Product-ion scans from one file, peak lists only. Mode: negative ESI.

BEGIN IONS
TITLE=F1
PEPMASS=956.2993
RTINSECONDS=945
956.300 999
896.292 220
938.297 44
843.102 12
END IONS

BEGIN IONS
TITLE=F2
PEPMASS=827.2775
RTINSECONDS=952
341.104 999
665.212 728
503.156 714
485.152 657
545.166 571
707.226 571
383.117 514
443.133 471
161.047 285
707.211 285
END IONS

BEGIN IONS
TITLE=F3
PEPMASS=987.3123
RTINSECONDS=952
665.208 999
827.276 493
503.159 399
827.252 376
749.225 345
587.182 233
485.146 229
605.197 161
707.222 152
855.240 134
END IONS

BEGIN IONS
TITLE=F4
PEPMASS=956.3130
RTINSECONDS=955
956.305 999
896.284 363
938.276 53
953.253 32
129.036 11
END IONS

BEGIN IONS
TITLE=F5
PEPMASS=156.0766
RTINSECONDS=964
59.010 999
60.015 385
77.968 90
137.937 61
137.932 30
END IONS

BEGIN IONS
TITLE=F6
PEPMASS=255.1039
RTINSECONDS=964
131.083 999
154.941 124
80.916 100
78.958 75
59.010 24
61.984 24
136.931 24
71.046 20
123.078 20
END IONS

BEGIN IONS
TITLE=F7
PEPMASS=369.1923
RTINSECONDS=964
59.010 999
131.084 999
173.100 606
61.987 393
96.963 393
129.052 197
156.073 197
191.041 197
42.934 164
167.988 164
END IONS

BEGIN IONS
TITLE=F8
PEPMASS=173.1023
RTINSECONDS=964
136.933 999
76.966 195
131.078 179
154.944 112
41.013 54
END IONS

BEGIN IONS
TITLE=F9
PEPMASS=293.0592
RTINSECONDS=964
232.921 999
214.909 915
221.151 736
96.967 666
220.140 482
236.102 343
131.078 273
274.871 273
78.955 189
196.901 75
END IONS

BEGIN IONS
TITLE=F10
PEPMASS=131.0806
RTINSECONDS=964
68.995 999
END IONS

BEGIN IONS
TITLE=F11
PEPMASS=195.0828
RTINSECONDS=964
176.895 999
159.892 663
116.927 165
76.966 126
78.958 67
75.005 40
116.918 40
96.963 26
99.925 26
END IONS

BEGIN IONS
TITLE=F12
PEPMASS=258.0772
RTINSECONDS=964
61.985 999
131.078 62
179.978 50
END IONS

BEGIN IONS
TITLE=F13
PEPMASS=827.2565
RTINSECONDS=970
341.101 999
503.157 913
545.166 755
707.227 629
443.139 551
161.040 496
749.237 464
587.179 433
665.197 409
383.106 189
END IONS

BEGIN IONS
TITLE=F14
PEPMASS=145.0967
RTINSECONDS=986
60.990 999
56.993 848
END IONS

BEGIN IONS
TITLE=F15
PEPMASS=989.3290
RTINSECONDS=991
827.263 999
665.202 746
485.141 689
827.230 676
911.293 563
989.318 506
749.215 464
707.228 422
605.188 211
767.245 211
END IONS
